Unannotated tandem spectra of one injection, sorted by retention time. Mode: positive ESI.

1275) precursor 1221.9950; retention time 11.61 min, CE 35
                m/z  relative abundance
=======================================
          1090.0659                 100
           990.1917                  64
           978.2437                  23
           878.3198                  18
           890.2489                  15
           766.1169                  12
          1091.1802                  12
           778.2119                  12
           879.2035                   6
           767.2010                   5
          1070.4023                   5
           866.0996                   5
           969.9132                   5
           956.2091                   4
           858.3279                   3
           935.9094                   3
           678.2003                   3
           926.0758                   2
           758.0590                   2
           654.2952                   2
           543.0529                   2
           979.2258                   2

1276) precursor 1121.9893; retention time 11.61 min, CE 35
                m/z  relative abundance
=======================================
           990.2446                 100
           878.2535                  40
           890.1318                  39
           991.3060                  13
           891.2761                   7
           778.2764                   6
           767.2604                   5
           879.1719                   5
           779.2516                   5
           666.2231                   4
           679.3525                   4
           858.3364                   3
           675.1514                   3
           766.1918                   2
          1103.9672                   2
           566.5596                   2
           654.8944                   2
           634.2941                   2
           654.1631                   2
           971.3268                   1
           454.0675                   1
           555.0430                   1

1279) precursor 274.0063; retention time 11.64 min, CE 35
                m/z  relative abundance
=======================================
           232.7899                 100
           256.0888                  33
           250.7386                  14
           171.1151                  13
           257.0613                  11
           263.0559                   9
           185.0540                   9
           199.2499                   9
           188.9454                   8
           228.1600                   8
           225.0782                   7
           206.8807                   7
           197.1915                   6
           195.1255                   6
           162.2057                   5
           190.2379                   5
           231.0083                   5
           201.1964                   4
           121.0213                   4
           245.2302                   4
           211.1874                   4
           174.9149                   4

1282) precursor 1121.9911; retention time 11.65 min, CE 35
                m/z  relative abundance
=======================================
           990.0675                 100
           890.1378                  32
           878.0664                  17
           991.0074                  16
           778.2129                  16
           678.1525                  14
           879.2761                   7
           666.0442                   6
           858.2206                   6
           891.2815                   5
           970.1243                   4
           767.0941                   4
           646.3333                   3
           766.1028                   3
           412.0658                   3
           456.1567                   3
           971.2535                   2
           553.2209                   2
           575.3490                   1
           368.0956                   1

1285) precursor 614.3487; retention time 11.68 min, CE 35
                m/z  relative abundance
=======================================
           595.9628                 100
           567.7617                  69
           600.9774                  54
           575.8155                  44
           582.2803                  36
           518.9085                  23
           276.8074                  22
           532.9673                  18
           590.0974                  17
           457.1127                  13
           586.4070                  11

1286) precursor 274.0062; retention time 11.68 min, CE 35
                m/z  relative abundance
=======================================
           232.8836                 100
           255.1838                  99
           256.0049                  37
           171.1836                  26
           216.0302                  18
           189.0857                  18
           250.9311                  18
           228.1312                  18
           202.0397                  14
           163.1690                  14
           245.1103                  13
           165.1900                  11
           263.9818                  10
           203.1898                  10
           183.1694                   9
           104.9240                   7
           201.2318                   7
           227.1749                   6
           206.8287                   6
           203.9968                   5
           146.1370                   4
           147.0411                   3

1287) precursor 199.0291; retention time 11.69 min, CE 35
                m/z  relative abundance
=======================================
           157.9325                 100
            96.9465                  52
            83.0684                  47
           111.0578                  40
            69.0231                  25
           121.1109                  24
            95.0909                  23
           106.9756                  22
            81.0265                  20
            92.9544                  20
           114.0310                  18
           128.1662                  16
            99.9904                  14
           181.1670                  12
           125.0805                  11
            78.9364                  11
           109.0128                   9
           135.1362                   9
           109.9408                   9
            67.0747                   8
            86.0020                   8
            71.0816                   7

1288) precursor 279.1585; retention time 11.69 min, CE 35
                m/z  relative abundance
=======================================
           204.8124                 100
           149.0193                  38
           166.9254                  21
           237.1079                  11
           260.8632                  11
           237.9744                  11
           255.8097                   7
           234.9907                   3
           263.2183                   3
           161.0104                   3
           223.0771                   3
           236.1214                   2
           200.8839                   2
           251.2505                   2
           232.8103                   2
           251.9943                   2
           246.7682                   1
           208.1357                   1
           269.9254                   1
           234.0591                   1
            94.9957                   1

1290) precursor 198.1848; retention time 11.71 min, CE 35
                m/z  relative abundance
=======================================
            97.0857                 100
            82.9554                 100
            94.9865                  62
           107.0413                  58
           121.0758                  58
           180.0275                  55
            69.0668                  54
            93.0613                  45
           157.0210                  44
            80.9493                  41
           125.1413                  35
           128.0325                  33
           111.1001                  31
            79.0167                  31
           114.0986                  26
            67.0804                  24
            86.0831                  23
            72.0915                  19
           142.1449                  17
           108.9932                  15
           135.0082                  14
           163.1810                  13

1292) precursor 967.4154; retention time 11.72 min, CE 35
                m/z  relative abundance
=======================================
           949.3481                 100
           950.5739                  67
           953.7011                  59

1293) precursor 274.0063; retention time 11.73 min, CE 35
                m/z  relative abundance
=======================================
           256.2037                 100
           233.0374                  92
           250.8336                  60
           255.2227                  35
           217.2433                  21
           228.0796                  16
           162.9505                  14
           200.2311                  13
           229.9566                  12
           215.1851                  11
           171.0980                   9
           147.8268                   7
           263.0426                   7
           263.9637                   7
           160.9576                   5
           110.9413                   5
           245.2603                   4
           231.8916                   4
           154.1970                   4
           173.1479                   3
           259.2061                   3
           230.9139                   2

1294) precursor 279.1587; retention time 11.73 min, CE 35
                m/z  relative abundance
=======================================
           204.9784                 100
           149.0400                  39
           237.8640                  25
           261.0266                  23
           166.9799                  20
           235.0057                   7
           201.0826                   7
           251.7411                   5
           236.8530                   4
           222.8356                   3
           263.1432                   3
           197.2031                   3
           221.0917                   2
           206.9034                   2
           219.1474                   2
           191.1951                   1
           112.9218                   1
            94.9511                   1

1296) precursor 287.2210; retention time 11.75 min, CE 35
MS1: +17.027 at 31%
                m/z  relative abundance
=======================================
           269.1523                 100
           245.8876                  45
           268.2379                  39
           225.0243                  31
           199.0283                  29
           187.0231                  26
           246.7795                  24
           222.9576                  19
           258.2955                  15
           202.2340                  14
           124.9977                  13
           189.1371                  11
           250.9294                  10
           215.0274                   9
           175.2139                   9
           203.1568                   7
           257.2069                   7
           229.2749                   6
           263.7241                   6
           152.9468                   5
           231.1265                   5
           123.0036                   4

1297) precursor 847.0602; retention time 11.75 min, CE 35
                m/z  relative abundance
=======================================
           829.7640                 100
           818.7563                  55
           813.0303                  25
           821.4587                  17
           773.4843                  15
           828.9500                  11

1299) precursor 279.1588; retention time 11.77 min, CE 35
                m/z  relative abundance
=======================================
           205.0179                 100
           148.9741                  41
           237.8323                  41
           261.0540                  28
           167.0735                  16
           204.2351                   8
           255.7917                   7
           201.2221                   3
           203.0967                   3
           258.9583                   3
           223.0525                   3
           235.9454                   3
           221.1647                   3
           233.1088                   2
           209.1138                   2
           243.2335                   2
           254.8766                   2
           234.0737                   2
           134.8288                   2
           219.1338                   2
           261.8187                   2
           251.9744                   1

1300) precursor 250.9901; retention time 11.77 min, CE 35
                m/z  relative abundance
=======================================
           232.9798                 100
           210.1068                  52
           175.0782                  25
           205.0211                  19
           209.0233                  18
           223.0907                  13
           136.0722                  13
           226.8960                  11
           117.1539                  10
           227.8873                  10
           180.1161                   8
           194.1012                   7
           233.9973                   6
           232.2929                   6
           181.1379                   6
           235.0069                   5
           189.1986                   5
           192.9179                   4
           215.0479                   4
           195.2280                   4
           235.9063                   3
           114.8520                   3

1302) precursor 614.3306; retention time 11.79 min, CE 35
                m/z  relative abundance
=======================================
           596.0491                 100
           465.3589                  40
           589.6187                  35
           530.9661                  34
           588.9896                  30
           575.7978                  26
           587.5267                  21
           567.6766                  14
           570.7303                  13
           578.1978                  10
           596.8658                   8

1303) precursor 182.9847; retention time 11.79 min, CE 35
                m/z  relative abundance
=======================================
           141.8455                 100
           164.9162                   2
           159.8288                   2

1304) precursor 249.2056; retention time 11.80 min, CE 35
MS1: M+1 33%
                m/z  relative abundance
=======================================
           173.1498                 100
           231.0115                  37
           203.0629                  18
           116.9202                  16
           208.9707                  13
           174.9188                  11
           208.1503                  10
           192.8968                   9
           221.0358                   7
           100.9303                   7
           237.1393                   4
           133.0882                   4
           204.9543                   3
           226.0536                   3
           206.9826                   2
           191.1473                   2
           161.0339                   2
           232.1199                   2
           228.8829                   2
           216.8563                   2
           159.1050                   1
           105.1055                   1

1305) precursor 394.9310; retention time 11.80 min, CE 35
                m/z  relative abundance
=======================================
           353.8865                 100
           376.8807                  89
           349.2251                  75
           265.1129                  50
           339.0814                  40
           350.8276                  35
           371.0685                  28
           308.1416                  26
           380.9778                  23
           293.0948                  19
           394.9344                  18
           246.2856                  14
           331.2097                  11
           337.8318                  10
           371.6707                   9
           310.8746                   7
           315.2147                   6
           217.9673                   6
           321.1199                   5
           249.3010                   3
           150.9602                   3

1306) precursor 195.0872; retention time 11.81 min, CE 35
                m/z  relative abundance
=======================================
           138.0137                 100
           176.9955                  31
            88.9727                  10
           151.1006                   7
           132.9867                   6
           163.0039                   4
           178.9353                   3
           153.1026                   3
           109.8829                   2
           153.8496                   2
           149.0484                   2
           138.9641                   1
           180.1548                   1
           152.0093                   1
           124.1336                   1

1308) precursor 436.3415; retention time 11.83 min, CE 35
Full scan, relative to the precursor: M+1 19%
                m/z  relative abundance
=======================================
           391.0004                 100
           390.2759                  13
           418.1020                  10
           149.1037                   5
           278.8473                   4
           419.0874                   2
           407.0070                   2
           260.8390                   2
           395.1156                   2
           332.0831                   2
           417.4782                   2
           350.8669                   1

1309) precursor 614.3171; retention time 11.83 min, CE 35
                m/z  relative abundance
=======================================
           568.5739                 100
           595.8521                  88
           256.7957                  42
           515.7562                  35
           533.7585                  32
           567.6686                  22
           570.8466                  21
           589.7984                  21
           605.8022                  20
           554.6454                  15
           596.8035                  14
           586.2460                   6
           498.8483                   6
           578.0537                   4

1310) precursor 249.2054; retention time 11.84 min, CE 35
                m/z  relative abundance
=======================================
           173.0391                 100
           230.9056                  20
           207.9957                   9
           116.9790                   9
           203.0813                   8
           175.0492                   8
           100.9237                   6
           208.8774                   5
           193.1422                   4
           206.7769                   3
           132.9123                   3
           221.0725                   3
           231.8636                   2
           176.0439                   2
           137.0314                   2
           191.1312                   2
           189.2214                   1
           225.9513                   1
           177.0259                   1

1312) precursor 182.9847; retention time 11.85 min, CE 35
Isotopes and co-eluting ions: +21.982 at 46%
                m/z  relative abundance
=======================================
           141.9421                 100
           164.9935                   2
           159.8029                   2

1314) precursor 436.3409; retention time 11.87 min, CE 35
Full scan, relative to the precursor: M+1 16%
                m/z  relative abundance
=======================================
           391.0894                 100
           149.0685                   9
           418.9029                   4
           417.8388                   4
           394.9853                   3
           167.1585                   2
           287.2266                   2
           279.0622                   2
           399.8375                   1
           332.0155                   1

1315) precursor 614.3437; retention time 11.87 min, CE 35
                m/z  relative abundance
=======================================
           595.6207                 100
           591.8272                  96
           413.8558                  60
           555.0598                  58
           597.1683                  56
           534.3765                  49
           551.6459                  43
           578.8378                  27
           572.7704                  26
           567.6883                  23
           555.9661                  22
           570.9127                  20
           552.6514                  16

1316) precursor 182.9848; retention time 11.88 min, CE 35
                m/z  relative abundance
=======================================
           141.8810                 100
           165.0610                   2

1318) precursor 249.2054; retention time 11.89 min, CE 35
                m/z  relative abundance
=======================================
           172.9358                 100
           115.0909                  27
           231.1259                  23
           117.0926                  17
           193.0284                  10
           203.0019                   9
           208.9889                   7
           207.9878                   6
           175.0565                   6
           100.9588                   5
           205.0207                   4
           221.1794                   4
           191.2313                   3
           226.0036                   2
           220.1998                   2
           226.8967                   2
           179.0639                   2
           132.8671                   1

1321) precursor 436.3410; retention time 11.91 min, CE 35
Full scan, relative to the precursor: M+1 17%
                m/z  relative abundance
=======================================
           391.0122                 100
           417.7787                   6
           278.9759                   4
           394.9173                   2
           418.9238                   2
           425.4475                   2
           149.0373                   2
           332.0860                   1
           260.2929                   1
           378.2151                   1
           399.7682                   1
           409.4513                   1

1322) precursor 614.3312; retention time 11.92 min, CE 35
                m/z  relative abundance
=======================================
           572.9640                 100
           595.8707                  92
           522.7977                  71
           567.8771                  65
           243.0151                  31
           596.5012                  24
           569.0228                  19
           586.8146                  18
           524.0599                  15
           591.3699                  15
           538.9056                  13
           556.9461                  11
           501.3580                   7

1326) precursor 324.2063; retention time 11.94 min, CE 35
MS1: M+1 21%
                m/z  relative abundance
=======================================
           268.1678                 100
           212.1053                   4

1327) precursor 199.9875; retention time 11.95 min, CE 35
                m/z  relative abundance
=======================================
           158.8526                 100
           182.0936                   5
           122.0423                   1
           112.1388                   1
            97.0533                   1

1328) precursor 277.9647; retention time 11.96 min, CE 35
                m/z  relative abundance
=======================================
           235.1545                 100
           236.9928                  27
           236.0577                  15
           259.9324                   8
           230.9788                   3
           259.0791                   3
           254.7263                   2
           207.2129                   2
           253.9069                   2
           160.9863                   2
           232.1236                   2
           203.0274                   1
           161.9471                   1
           221.9649                   1
           175.1733                   1
           263.2488                   1
           250.0645                   1
            92.0826                   1

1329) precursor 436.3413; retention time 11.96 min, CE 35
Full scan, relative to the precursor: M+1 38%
                m/z  relative abundance
=======================================
           392.1434                 100
           391.3559                  24
           418.8380                  21
           395.9578                  17
           419.5131                  15
           348.0432                   6
           375.1289                   5
           378.4104                   5
           279.7003                   5
           363.0759                   4
           422.8759                   4
           396.9550                   4
           381.4154                   4
           413.6748                   3
           374.3920                   3
           393.8032                   3
           322.9471                   3
           149.0658                   3
           346.0715                   3
           403.1454                   3
           150.0236                   3
           297.0474                   2

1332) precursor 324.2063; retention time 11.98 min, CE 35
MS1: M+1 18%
                m/z  relative abundance
=======================================
           268.1893                 100
           212.0873                   3

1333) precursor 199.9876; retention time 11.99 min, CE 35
                m/z  relative abundance
=======================================
           158.9354                 100
           182.0253                   8
            83.0720                   2
           111.0663                   2
           112.0962                   1
            98.0616                   1

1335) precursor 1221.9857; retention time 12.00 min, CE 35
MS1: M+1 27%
                m/z  relative abundance
=======================================
          1090.1172                 100
           990.1289                  55
           978.0406                  27
          1091.2219                  19
           777.9998                  17
           890.2943                  12
           878.0869                  11
           879.2384                   8
           554.9723                   6
           866.0875                   5
           666.0886                   4
           766.0925                   4
           758.0571                   4
          1070.3333                   4
           970.4252                   3
           746.3282                   3
           976.0588                   3
           666.8757                   3
           858.2787                   3
           867.2926                   3
           958.1353                   3
           454.1515                   2

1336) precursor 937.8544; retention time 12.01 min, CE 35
                m/z  relative abundance
=======================================
           919.4455                 100
           891.7239                  37
           912.5085                  23
           910.3754                  20
           849.4551                  14
           894.1335                  14
           823.2476                  10
           417.2444                   7
           433.2646                   4

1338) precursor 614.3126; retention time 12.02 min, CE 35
                m/z  relative abundance
=======================================
           573.1022                 100
           595.7168                  96
           541.4012                  42
           523.9705                  28
           328.9838                  10
           570.7184                   6

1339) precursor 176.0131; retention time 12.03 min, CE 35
                m/z  relative abundance
=======================================
           157.9945                 100
           135.0389                  66
           152.9895                  12
           147.9902                  11
           133.9652                   5
           130.0068                   4
           136.9371                   4
           133.0078                   3
           159.0590                   2
           164.1349                   2
           146.1051                   2
           155.0511                   1
           106.0605                   1
           130.9188                   1

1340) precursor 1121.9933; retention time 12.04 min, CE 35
                m/z  relative abundance
=======================================
           990.1234                 100
           890.2406                  43
           878.0502                  34
           778.1254                  23
           991.0864                  19
           766.1256                  10
           891.3105                  10
           970.0516                   8
           790.2845                   8
           678.2589                   7
           666.2553                   6
           879.0353                   5
           573.0916                   5
           779.5765                   4
           758.1434                   4
           554.2756                   3
           791.4635                   3
           454.9713                   2
           645.9026                   2
           767.3372                   2
           858.0134                   2
           565.9421                   2

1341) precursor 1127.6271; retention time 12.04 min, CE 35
                m/z  relative abundance
=======================================
          1055.5649                 100
          1110.2839                  61
          1108.8679                  29

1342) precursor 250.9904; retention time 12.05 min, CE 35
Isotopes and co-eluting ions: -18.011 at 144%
                m/z  relative abundance
=======================================
           233.0676                 100
           210.0506                  38
           174.9764                  20
           209.1696                  16
           223.0181                  16
           180.0403                  12
           235.1124                  11
           227.8371                   9
           174.1160                   8
           205.0286                   8
           116.8400                   7
           173.0933                   5
           193.1569                   5
           107.1309                   4
           226.9503                   4
           229.9378                   4
           210.9303                   4
           181.0107                   4
           153.1823                   3
           162.8658                   3
           131.0908                   3
           195.1676                   3

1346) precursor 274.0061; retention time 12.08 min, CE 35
                m/z  relative abundance
=======================================
           233.0979                 100
           255.8972                  56
           255.0623                  14
           198.8061                  13
           239.2354                  11
           163.1271                  10
           251.0384                   8
           247.8365                   7
           191.0950                   7
           227.9343                   7
           259.8501                   7
           229.0722                   6
           245.8695                   5
           123.0419                   5
           167.0477                   5
           170.9362                   4
           200.9106                   4
           203.2000                   3
           206.9731                   3
           225.9311                   3
           143.1452                   3
           158.8055                   3

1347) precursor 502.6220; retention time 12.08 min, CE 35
                m/z  relative abundance
=======================================
           444.4500                 100
           483.9308                  94
           485.2834                  89
           439.8772                  84
           480.4194                  66
           281.1666                  59
           428.1988                  47
           481.8374                  35
           500.8925                  32
           467.0106                  26
           456.2074                  25
           341.0328                  21
           398.2334                  16
           365.9434                  14
           369.9854                  11
           359.0600                  10
           397.2162                  10

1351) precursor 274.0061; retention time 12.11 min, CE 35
                m/z  relative abundance
=======================================
           232.8380                 100
           256.0485                  98
           217.0370                  41
           246.9204                  19
           250.7663                  19
           115.9477                  17
           218.1670                  17
           203.2104                  15
           139.9994                  13
           243.2581                  12
           189.0721                  11
           214.9354                  10
           248.0533                   8
           264.3328                   8
           109.9003                   8
           231.0246                   8
           242.2721                   8
           228.9956                   7
            98.0138                   6
           161.1814                   6
           122.9911                   3
           225.8082                   3

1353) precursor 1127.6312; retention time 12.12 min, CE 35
                m/z  relative abundance
=======================================
          1100.9243                 100
          1123.2545                  84
           954.8153                  70

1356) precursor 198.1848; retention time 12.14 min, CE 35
                m/z  relative abundance
=======================================
            97.0749                 100
            82.9886                  99
           156.9807                  65
           107.0717                  57
           121.0177                  56
           180.0654                  55
            92.9862                  50
            81.0357                  46
            95.0388                  45
            68.9516                  44
           114.0024                  34
           111.0467                  33
           100.0071                  32
            79.0429                  27
            67.0090                  25
           128.0437                  23
            86.0035                  21
           109.0169                  21
           124.9485                  20
           163.1762                  17
            70.9707                  14
            71.9888                  13

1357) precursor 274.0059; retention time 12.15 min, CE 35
                m/z  relative abundance
=======================================
           233.0093                 100
           256.2289                  69
           217.1273                  21
           218.1334                  17
           203.1972                  12
           240.1127                  11
           245.8380                  10
           177.1040                   9
           136.1477                   9
           172.1048                   9
           212.9593                   7
           246.8655                   7
            94.9257                   6
           161.1529                   6
           201.2057                   6
           228.2525                   6
           196.2318                   5
           226.9826                   5
           147.0904                   5
           148.0899                   4
           257.0618                   3
           156.8814                   2

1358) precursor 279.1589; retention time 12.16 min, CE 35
                m/z  relative abundance
=======================================
           204.8789                 100
           149.0189                  36
           166.9405                  21
           237.8228                  18
           260.7710                  11
           201.2358                   5
           237.2162                   4
           234.8958                   3
           195.1491                   3
           183.1767                   3
           203.0202                   3
           236.1784                   2
           233.1233                   1
           173.1122                   1
           263.0456                   1
           264.3110                   1
           151.0600                   1

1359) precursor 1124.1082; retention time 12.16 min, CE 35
                m/z  relative abundance
=======================================
           991.0251                 100
           759.4923                  55
          1105.6069                  50
           992.1550                  47
          1032.0356                  33
           666.0300                  30
           880.2050                  29
           778.2570                  24
           554.2067                  24

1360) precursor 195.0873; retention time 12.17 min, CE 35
                m/z  relative abundance
=======================================
           138.0860                 100
           176.9229                  34
           133.0290                   5
            89.0636                   5
           150.9893                   4
           153.9635                   3
           110.0563                   2
           139.1407                   2
           166.9446                   2
           163.0193                   2
           178.8330                   2
           107.1151                   2
           124.0681                   1
           152.0261                   1
           131.0982                   1

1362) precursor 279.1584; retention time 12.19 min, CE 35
                m/z  relative abundance
=======================================
           204.8418                 100
           149.1207                  26
           166.9657                  24
           237.9139                  17
           260.9779                  12
           235.1778                   5
           237.2881                   3
           251.1738                   3
           232.9222                   2
           249.0167                   2
           222.9415                   2
            95.0365                   2
           238.7886                   2
           251.9908                   1
           257.8291                   1
           201.0318                   1
           243.0607                   1
           221.1944                   1
           152.9758                   1
           247.0547                   1

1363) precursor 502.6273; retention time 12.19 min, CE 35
                m/z  relative abundance
=======================================
           485.1016                 100
           482.7021                  30
           460.9168                  30
           459.7919                  25
           456.8972                  16
           281.1241                  13
           478.3724                  12
           223.2018                  10
           462.1440                   9
           484.2691                   7
           444.5176                   5
           474.5079                   4
           465.9618                   3

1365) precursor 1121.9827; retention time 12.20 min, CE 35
                m/z  relative abundance
=======================================
           990.1643                 100
           878.0638                  42
           890.1464                  29
           991.0662                  24
           778.2642                  20
           891.3707                   7
           879.1630                   5
           970.1622                   5
           666.0282                   5
           765.8240                   4
           678.1244                   3
           991.7952                   2
           790.9777                   2
          1085.3529                   2
           754.0486                   2
           668.2714                   2
           433.9850                   2
           996.7585                   1
          1039.0043                   1
           353.8596                   1
           547.2304                   1

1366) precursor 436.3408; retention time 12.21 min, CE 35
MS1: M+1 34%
                m/z  relative abundance
=======================================
           392.0975                 100
           391.0437                  32
           418.8643                  14
           395.7543                  14
           408.9581                  10
           363.1054                   7
           394.8327                   7
           260.9323                   6
           194.9929                   6
           409.9572                   5
           279.7090                   5
           382.0491                   3
           354.8831                   3
           347.0819                   3
           416.6827                   3
           420.2506                   2
           366.7195                   2
           142.1685                   2
           393.1514                   2
           414.4198                   2
           382.8323                   2
           311.0067                   2

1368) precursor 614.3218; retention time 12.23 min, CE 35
                m/z  relative abundance
=======================================
           596.2947                 100
           560.1653                  26
           542.9810                  16
           552.8651                  14
           369.2304                  11
           462.9964                  10
           503.1901                  10
           486.9418                  10
           532.6826                   9
           412.9126                   9
           578.0259                   8
           544.9747                   7
           490.8854                   6

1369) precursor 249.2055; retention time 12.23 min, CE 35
                m/z  relative abundance
=======================================
           173.0842                 100
           231.0786                  35
           100.9673                  12
           208.0207                  11
           208.9112                  11
           192.9390                  11
           203.0962                  10
           174.9600                   9
           116.8756                   9
           207.0853                   5
           213.0526                   4
           234.2291                   3
           220.9829                   3
           176.9041                   3
           204.9510                   2
           220.0077                   2
           120.9373                   2
           243.1877                   1
           189.0186                   1
           167.1830                   1

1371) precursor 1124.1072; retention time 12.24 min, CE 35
                m/z  relative abundance
=======================================
          1115.2163                 100
           891.2729                  95
           992.0791                  70
          1104.4824                  36
          1096.6663                  35
           872.1166                  32
           679.2581                  31
           892.4137                  26
           667.3864                  13

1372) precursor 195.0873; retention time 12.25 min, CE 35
                m/z  relative abundance
=======================================
           138.0026                 100
           177.0110                  38
           151.0603                   7
            88.9804                   7
           132.9751                   6
           153.9441                   5
           110.0057                   4
           167.1068                   3
           163.0185                   3
           149.1003                   2
           139.0079                   2
           151.9300                   2
           174.0193                   2
           164.9210                   1
           178.9509                   1
           124.0811                   1

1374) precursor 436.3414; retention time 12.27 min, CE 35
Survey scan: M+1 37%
                m/z  relative abundance
=======================================
           391.1515                 100
           417.8846                   8
           148.8779                   3
           420.9073                   2
           418.7217                   2
           376.3996                   2
           408.8847                   2
           260.0982                   2
           395.9516                   1
           405.7965                   1
           310.9957                   1

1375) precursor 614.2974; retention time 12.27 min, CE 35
                m/z  relative abundance
=======================================
           572.8419                 100
           595.6259                  98
           596.8445                  79
           564.9987                  33
           602.4807                  30
           535.0282                  29
           588.8079                  25
           605.9342                  25
           608.2846                  17
           591.7762                  16
           598.2265                  15
           514.6544                  13
           329.8007                  13
           590.2089                  12
           263.2400                  12
           586.0319                  12
           575.6386                  11

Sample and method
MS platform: LTQ-FT (Thermo Fisher Scientific)
Sample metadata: blank injection
Data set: LC-MS analysis of parsley
Accession: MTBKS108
